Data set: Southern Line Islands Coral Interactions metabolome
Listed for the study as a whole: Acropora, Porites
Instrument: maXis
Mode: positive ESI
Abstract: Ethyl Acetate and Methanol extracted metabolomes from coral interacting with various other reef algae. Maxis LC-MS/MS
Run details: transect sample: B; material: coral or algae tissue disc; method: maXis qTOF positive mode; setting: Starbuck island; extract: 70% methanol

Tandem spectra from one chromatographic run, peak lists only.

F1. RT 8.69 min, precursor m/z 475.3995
strong (>30%): 473.3906 473.3524 415.2428 475.4046 473.3157 403.1859 130.1586 251.1295 457.4456 277.1817
medium (5-30%): 257.2123 347.1682 125.1018 407.2500 361.2218 391.2516 151.1622 166.0987 207.1333 221.0609 231.0856 293.1622 403.3024 111.0774 307.2171 363.1688 105.0672 159.0391 162.9763 193.1247 432.2315 457.3391 133.0859 429.2202 453.2239 461.3447

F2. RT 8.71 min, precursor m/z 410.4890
strong (>30%): 242.2809 127.0796 187.2264 341.1345 183.1041 282.2678 252.2849 186.2171 295.1930 407.4625 115.0025 138.9818 112.9965 136.1269 270.3187 273.1271 253.1012 321.7900 109.0985 135.0331 275.1671 322.2722 123.1172 206.1689 215.2547 255.1198 355.1568 213.0354 327.1750 135.0007 279.1532 215.0212 114.8489 195.0655 235.2032 387.1792

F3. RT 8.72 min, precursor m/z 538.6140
strong (>30%): 536.6041 195.1016 254.1536 165.0894 267.1668 254.1853 313.1584 249.1838 283.3154 286.3085 109.1059 221.1583 104.1002 291.1648 389.3047 429.2321 536.8220 207.1445 404.2547 406.9002 461.2757 299.1628 151.0691 191.1078 211.1165 151.1107 312.0991
medium (5-30%): 227.1268 281.2522 291.1207 305.2106 332.1584 453.2234 478.3197 533.4011 184.0691

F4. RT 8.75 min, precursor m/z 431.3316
strong (>30%): 413.3071 295.1450 373.2315 429.3390 345.2769 413.2827 135.1116 191.1132 119.0849 181.1727 280.1716 106.0670 328.2161 158.9635 183.0582 278.1895 375.2309 376.3217 411.2758 414.3052 429.2318 346.2818 385.1803 391.3493 181.1057 371.2116 257.0044 337.2378 373.2730 390.1729 312.1235 179.1397 228.0244 371.2615 371.3497 428.3127

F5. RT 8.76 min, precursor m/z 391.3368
strong (>30%): 179.1451 123.0787
medium (5-30%): 389.2554 101.0604 260.8734 389.2960 119.0849 180.1450 137.0969 131.0181 273.1434 389.1872 324.2007 388.0450 350.2748 203.1023 123.1127 135.1163 149.0249 93.0675 153.1309 259.1563 284.3212 105.0690 111.1150 279.2362 287.1304 317.2431 331.2303 332.1873 335.2589 138.0143 331.2913 149.0916 321.1903 373.1200

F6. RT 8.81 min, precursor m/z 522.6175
strong (>30%): 479.2687 95.0885 341.2807 408.2090 520.8107 258.2754 177.1310 219.1731 165.1682 169.1646 252.1262 164.0778 225.1000 520.3586 161.0604 220.9328 265.2534 375.4333 242.2880 254.1688 165.0915 390.3412 390.2940 418.8617 519.4127 197.0520 283.1003 401.3057 421.2440 435.4178 520.1251 149.0596 348.3174 475.1157 483.2412 137.1269

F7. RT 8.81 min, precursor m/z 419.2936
strong (>30%): 417.2562 417.2847 121.1066 224.0620 377.2442 216.9277 265.1853 236.1375 135.1252 201.1607 155.0676 133.0602 105.0688 155.0850 223.1067 291.1165 417.3403 257.1252 164.9205 362.2425 199.0968 362.3031 272.1471 293.1985 416.2831 417.2245 235.1314 251.1222 271.1498 182.9797 204.1385 246.0730 309.1202 401.2897 249.2491 375.3061

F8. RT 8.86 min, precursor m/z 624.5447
strong (>30%): 341.2468 622.5057 455.4162 237.1299 221.1652 215.0998 327.1207 289.1168 125.0993 129.0729 291.2087 382.4467 183.1153 481.4279 622.4080 364.2308 621.4164 115.0515 581.3762 286.3181 275.2361 280.9582 321.1723 385.0941 620.3995 119.0871 145.0414 158.9685 263.1230 479.3210 283.1108 309.2097 312.2254 610.3937 109.1058 239.2371

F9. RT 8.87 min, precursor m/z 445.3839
strong (>30%): 333.3461 242.1061 443.3440 209.0714 443.2643 345.2757 205.0788 123.0378 161.0964 189.1239 318.1376 285.2151 234.1028 309.1739 358.2208 429.1831 293.7691 260.1028 268.1570 311.1122 405.3163 137.0575 163.1110 402.9716 169.0047 221.1260 231.0795 249.0710 275.1046 278.1170 319.1768 341.1974 385.1497 429.2491 315.2085 427.2843

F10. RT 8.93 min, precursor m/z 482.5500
strong (>30%): 254.2854 258.2864 107.0863 464.5242 265.1084 235.1362 255.1351 155.1078 283.3223 255.2834 413.3779 137.1344 151.1450 179.1718 234.9897 287.3095 104.1125 153.1286 189.0171 194.1965 223.1282
medium (5-30%): 220.9326 295.1624 371.2926 239.1452 268.1927 153.1606 229.1561 286.3076 329.1005 465.5306 193.1992 282.3114 297.1456 423.2228 156.9825

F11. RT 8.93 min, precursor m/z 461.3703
strong (>30%): 459.3484 349.2032 459.4186 459.2282 280.1952 277.1584 137.1320 403.1951 280.1719 299.1147 123.0797 247.0896 275.2002 284.0162 374.2708 386.8583 458.3269 163.0423 251.1956 339.2111 351.1212 401.3070 209.0137 363.2833 459.3100 137.0481 188.0714 252.1207 303.2667 415.3561 443.3387 165.0894 215.1468 373.3386 405.2119 225.2202

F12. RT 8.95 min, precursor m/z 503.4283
strong (>30%): 501.3927 415.3899 441.3923
medium (5-30%): 193.0841 427.3161 110.1038 135.1208 416.3973 388.8959 453.2397 489.5012 97.1001 191.1048 457.2997 107.0861 468.2907 499.9888 296.2194 406.3417 485.2697 279.1728 305.1789 425.2573 165.1300 288.2037 291.1135 392.2157 458.2601 111.0813 123.0419 149.0942 381.1826 419.3267 367.2415 137.0968 165.0533

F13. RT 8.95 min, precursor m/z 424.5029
strong (>30%): 137.1294 422.2817 177.1577 421.2812 111.1128 107.9653 149.1352 166.1239 213.1280 365.2950 377.1906 112.9857 119.0848 172.1653 263.2316 280.2047 183.1011 265.1111 182.1498 337.1973 407.3132 142.9349 229.0803 159.1190 204.0706 336.8684 123.1142 210.1861 215.1406 316.1235 335.2120 365.1505 163.1487 407.2369 419.3186 179.0676

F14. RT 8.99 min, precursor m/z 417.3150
strong (>30%): 385.2777 182.1621 109.1014 275.1003 293.1442 173.1013 363.2925 99.0434 123.1168 124.1171 291.1266 116.0505 152.0782 179.1472 147.1220 261.1059 373.3152 137.0919 307.1880 319.1524 331.2078 171.1377 237.1069 333.2030 137.0570 267.1498 299.1895 150.0259 167.1076 333.1594 358.1591 153.0567 359.2900 251.1254 331.3020 357.2368

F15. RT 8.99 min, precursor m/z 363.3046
strong (>30%): 179.1415 361.2382 123.0795
medium (5-30%): 348.3099 135.0928 85.1132 123.0462 135.0743 173.1380 117.0668 107.0859 277.1409 98.9305 149.1277 109.0659 150.1039 226.9582 307.2228 119.0803 142.9894 277.1740 109.1118 274.1569 199.0603 124.0794 133.0992 160.1297 110.0661 121.0956 181.0517 175.1551 361.2128 131.8872 174.1214 296.9868 163.1510

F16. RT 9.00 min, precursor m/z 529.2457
strong (>30%): 527.3912 374.3287 313.1751 501.0969 521.9559 304.1988 348.1057 123.1171 440.2988 511.3247 139.8297 323.3369 145.9967 397.3442 165.0403 431.2372 455.3984 456.2240 514.2047 264.1200 405.2801 319.1524 329.2438 333.1994 183.0928 131.0702 525.3491 177.0621 417.2135 418.3322 445.3121 452.2498 177.1072 289.1434 459.3528 471.3268

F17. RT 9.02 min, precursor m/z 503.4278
strong (>30%): 485.3910 501.3894 123.0399 163.1434 192.1350 501.2706 263.1215 415.3882 443.4912 251.1664 367.7447 487.4857 223.2166 121.0672 153.0468 321.1717 444.3425 246.8229 367.3176 111.0035 276.2370 335.2808 391.2461 209.1080 232.0630 389.3284 417.3274 455.4240 489.4300 243.1096 337.2297 457.4083 236.0886 333.2739 343.2211 281.1758

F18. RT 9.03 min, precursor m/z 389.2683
strong (>30%): 387.1859 215.0177 48.9274 123.0749 307.2427 115.0577 362.1705 123.1102 333.1721 299.2790 375.1788 277.1342 289.1739 277.1806 181.0812 149.0232 308.2459 332.1581 363.2736 147.0423 265.0978 217.1183 387.3778 207.0609 278.2155 387.2440 163.0748 175.1525 151.0760 275.1597 193.0133 334.1629 361.2885 387.2956 372.1701
medium (5-30%): 107.9961

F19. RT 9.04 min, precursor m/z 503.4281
strong (>30%): 501.3845 485.3998 389.3037 444.3467 223.1810 416.3871
medium (5-30%): 279.1891 102.8568 291.2245 341.1703 281.1379 435.3430 222.1593 468.3461 236.1559 415.2928 121.0995 127.1129 209.0763 275.1531 390.3293 439.1928 445.3225 317.1963 121.0584 193.0437 417.3739 122.0943 151.1078 230.9244 335.2225 389.1938 466.2207 99.0434 387.2816 389.2369

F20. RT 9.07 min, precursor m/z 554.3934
strong (>30%): 551.3635 552.3256 551.3266 166.0959 346.9120 188.1041 551.9935 505.3086 389.2930 124.0820 424.2735 404.2347 139.0334 173.1201 223.0984 459.2944 491.9136 113.0578 336.9165 402.2364 535.4625 365.2728
medium (5-30%): 232.1364 243.1259 348.3258 386.1655 218.9086 364.2502 371.2081 417.3530 178.0652 311.1575 352.9098 374.7328 165.0868

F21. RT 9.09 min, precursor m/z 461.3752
strong (>30%): 459.3443 443.3447 349.3073 371.2580 459.4014 375.2571 205.1243 209.0827 289.1849 349.2277 219.1296 232.1365 123.0333 319.2246 123.1172 403.3350 223.0925 205.0758 373.1741 441.2530 458.2331 194.1132 403.2891 404.2108 121.0676 402.2205 261.1098 323.1769 447.2603 221.1170 291.2329 364.2845 385.3721 340.9766 399.2561 403.2390

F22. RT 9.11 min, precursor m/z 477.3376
strong (>30%): 153.0502 365.1921 475.2570 221.0777 475.3661 135.0433 125.0256 366.2002 417.2969 417.2540 172.1180 189.0738 475.2970 267.1172 474.4011 277.1109 359.2747
medium (5-30%): 119.0434 389.2642 249.1138 258.2720 339.2355 149.1033 207.0964 321.2357 251.1243 367.1912 378.2652 144.8302 361.2580 416.3559 109.1034 291.1910 303.9799 307.1543 459.2630

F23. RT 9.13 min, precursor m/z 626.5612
strong (>30%): 283.1919 623.3786
medium (5-30%): 267.2646 284.1915 624.4054 144.1007 113.0659 342.2543 181.1563 288.9335 624.5089 555.1463 109.1121 389.2132 422.8752 211.1448 197.1273 251.1631 268.2712 432.2875 620.3906 111.0098 124.0439 181.0757 233.1344 286.3174 557.4031 97.0627 220.9297 445.3413 504.4613 117.0881 158.9645 291.0654 337.1930 352.8787

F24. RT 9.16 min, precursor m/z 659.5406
strong (>30%): 516.4760 534.4902 262.2521 517.4834
medium (5-30%): 535.4841 185.1165 657.4750 317.2111 657.4133 108.0874 123.1237 133.1040 457.2830 547.3780 196.1120 303.6963 178.0969 433.8128 233.2292 274.2446 122.0945 261.1370 498.4833 322.1648 388.3312 248.1040 272.2560 465.1006 599.4639 168.0820 234.1785 278.2061 355.2578 656.5923 226.9558 456.8447

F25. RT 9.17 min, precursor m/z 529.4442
strong (>30%): 527.4045 527.3118 211.1367 235.1403 318.1832 405.2996 471.3152 527.4457 233.1064 459.2344
medium (5-30%): 137.1062 182.1625 257.0714 328.3387 526.3497 359.1210 319.2207 415.3180 219.1824 279.1165 359.1813 389.2063 403.2946 431.2671 472.3874 473.2856 501.8958 285.2213 438.2766 470.4039 485.3929 496.8254 123.0796 288.1904 289.1575 361.1833

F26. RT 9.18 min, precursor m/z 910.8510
strong (>30%): 438.5008 439.5057
medium (5-30%): 440.5095 437.2063 527.7479 522.6165 503.4190 177.1049 379.2191 490.3605 239.0956 391.1760 489.3870 510.5609 269.1418 394.1221 661.3766 313.1652 443.3592 461.3737 439.2145 442.2816 499.3173 576.2665 704.4989 706.7903 340.2819 352.8946
weak (<5%): 186.1274 554.4789 573.4986 374.2780 374.9252 438.1765 226.9496 383.2646

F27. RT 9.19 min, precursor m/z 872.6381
strong (>30%): 267.1211 133.0971 226.9497 459.9341 337.7350 456.8404 638.5132 394.2446 401.2963 199.1281 804.5615 870.5955 242.0716 391.2272 481.2796 133.1362 183.1416 405.3235 468.2867 154.0485 315.1568 363.2857 237.1392 593.2753 391.1799 495.3348 623.3553 436.4118 495.2949 216.9311 401.2667 466.2181 482.5380 511.5643 631.4116 326.1603

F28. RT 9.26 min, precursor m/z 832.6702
strong (>30%): 495.2973 496.3011
medium (5-30%): 438.4994
weak (<5%): 497.3035 439.5092 361.2714 830.5973 357.2063 361.1945 363.2438 365.1902

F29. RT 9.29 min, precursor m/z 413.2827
strong (>30%): 109.0997 411.4794 189.0300 202.1668 224.2347
medium (5-30%): 256.1175 380.2809 311.1425 138.0888 232.8033 109.0639 277.1407 133.0991 189.0109 313.1891 395.2995 137.0546 214.1138 223.1273 249.2490 359.2144 410.2501 266.1942 374.2771 411.4548 171.0022 203.1472 216.1602 326.3033 376.3052 392.2978 141.0917 273.1263 286.0279 155.0676 167.0613

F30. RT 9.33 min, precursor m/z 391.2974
strong (>30%): 389.2465 149.0231
medium (5-30%): 333.2720 164.0777 151.0613 257.9651 188.2155 181.0827 335.1386 249.1893 373.2297 195.0609 136.1172 279.1540 54.0311 184.0393 245.1870 264.1556 183.0605 207.0178 335.1918 301.1412 303.1963 358.3210 301.1757 329.2438 331.1824 207.0580 229.1613 277.1508 334.1628 123.0395 298.1610 375.1364 388.2479 81.9554

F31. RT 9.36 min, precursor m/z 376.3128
strong (>30%): 198.1549 221.1109 233.1078 333.1603 218.1289 207.1560 195.0571 318.1336 164.0323 361.1768 136.0828 123.0421 179.0412 107.0841 189.1538 209.0826 207.1331 275.1538 358.2278 359.1740 374.2503 247.2490 265.1406
medium (5-30%): 312.1659 169.0822 249.1869 326.9662 235.1452 361.2744 125.0215 291.1546 316.2514 318.1727 319.1497 360.2612 315.1939

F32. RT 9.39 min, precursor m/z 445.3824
strong (>30%): 443.3411 369.2017 241.0402 377.2662 442.2698 163.0729 385.3176 107.0801 233.0837 404.2156 396.3290 386.3067 217.1250 153.0499 406.3186 442.3284 256.1281 257.1410 345.2793 359.1631 345.2534 428.2728 265.0210 428.1198 303.1906 359.2838 387.1561 289.2156 289.2494 221.1497 272.1284 289.1919 174.9398 193.0859 275.1574 165.0512

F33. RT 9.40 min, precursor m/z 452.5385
strong (>30%): 450.2574 114.0917 413.2625 305.1273 203.0118 123.1172 353.3101 123.0753 208.1427 99.0853 103.1096 203.1054 137.0947 181.0844 253.1457 335.2600 193.0830 164.0834 249.1839 385.1728 173.1149 211.1398 301.1318 450.3468 112.0507 123.0399 163.0779 223.0954 229.2676 161.1317 288.8939 319.1783 394.2885 96.0870 234.7883 257.2919

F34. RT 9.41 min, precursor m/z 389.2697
strong (>30%): 333.2549 331.1812 149.0237 123.0466 279.1201 179.0679 251.1009 113.0981 387.2067 291.1276 275.1573 347.2087 350.8229 261.1469 138.0893 245.1131 109.1018 277.1451 333.1605 97.0630 217.0750 387.2442 124.0842 247.0238 148.1236 193.0775 216.0060 387.4261 95.0538 263.1772 213.1110 335.2126 357.3170 221.1199 263.0900 297.1867

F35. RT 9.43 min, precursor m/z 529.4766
strong (>30%): 380.3483 527.4183 526.3273 319.3100 467.3488 390.3581 123.0863 283.3189 290.1504 275.1243 493.4115 502.4093 171.1200 307.9465 443.3724 451.2470 496.3248 266.2016 340.1465 361.2670 485.4022 123.1128 161.1317 361.2027 392.3032 269.2695 290.2386 469.4059 255.1192 284.3182 398.3634 135.1164 472.4010 150.0922 262.9997 306.1295

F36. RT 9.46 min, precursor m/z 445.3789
strong (>30%): 443.3086 443.2607 443.3588 323.0588 382.8092 378.2873 109.0997 329.1907 399.2311 339.2257 291.1630 147.0676 359.2751 399.2004 223.9226 302.1896 325.3165 436.9571 125.1062 153.0941 274.1149 291.1275 204.1562 371.1812 279.1636 335.2277 368.0206 178.0918 273.1634 387.2184 250.9810 267.1116 375.1838 385.2079 430.2471 188.9841

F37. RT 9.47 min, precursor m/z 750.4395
strong (>30%): 709.3807 711.3785 710.3851 712.3817
medium (5-30%): 712.5026 109.1037 389.2494 607.8934 748.3882 158.9610 253.1517 133.0931 604.4877
weak (<5%): 226.9488 362.9329 415.2693 227.1835 228.1926 179.1050 207.1472 347.9726 234.1846 263.1213 367.2150 412.3743 713.3817 731.2274 340.3149 411.2393 415.3481 551.4272 643.4313 261.1755 361.2022 469.2821 131.0636

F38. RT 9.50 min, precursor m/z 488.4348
strong (>30%): 485.3957 375.2061 376.2162 486.5361 486.4014 401.3094 419.3152 431.2716 486.3532 319.1547 399.8488 90.9769 130.1584 205.0844 361.2404
medium (5-30%): 218.1878 390.3029 432.2787 261.1147 333.2637 109.1007 137.1413 153.0512 99.1170 389.2655 367.8145 375.3110 431.2326 147.1152 262.1965 446.3599 415.3589 485.2851 193.0802 320.1407 334.2691

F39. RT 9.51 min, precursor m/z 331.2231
strong (>30%): 157.0198 183.1230 125.0193 163.1464 299.1490 149.0990 275.1539 263.1287 160.1100 315.1834 240.2698
medium (5-30%): 129.0866 211.0790

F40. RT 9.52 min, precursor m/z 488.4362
strong (>30%): 486.5036 485.5365 485.3950 423.1951 357.7603 429.3096 486.4037 129.0570 289.0252 390.3435 431.2459 207.1728 273.1201 165.0507 322.3788 233.1108 319.1492 419.3102 471.3060 158.9633 361.1640 429.2709 251.1193 334.2833 447.3098 109.0994 223.0949 373.2502 375.1714 387.2019 95.0885 276.1281 323.1869 349.2246 486.4352 253.1799
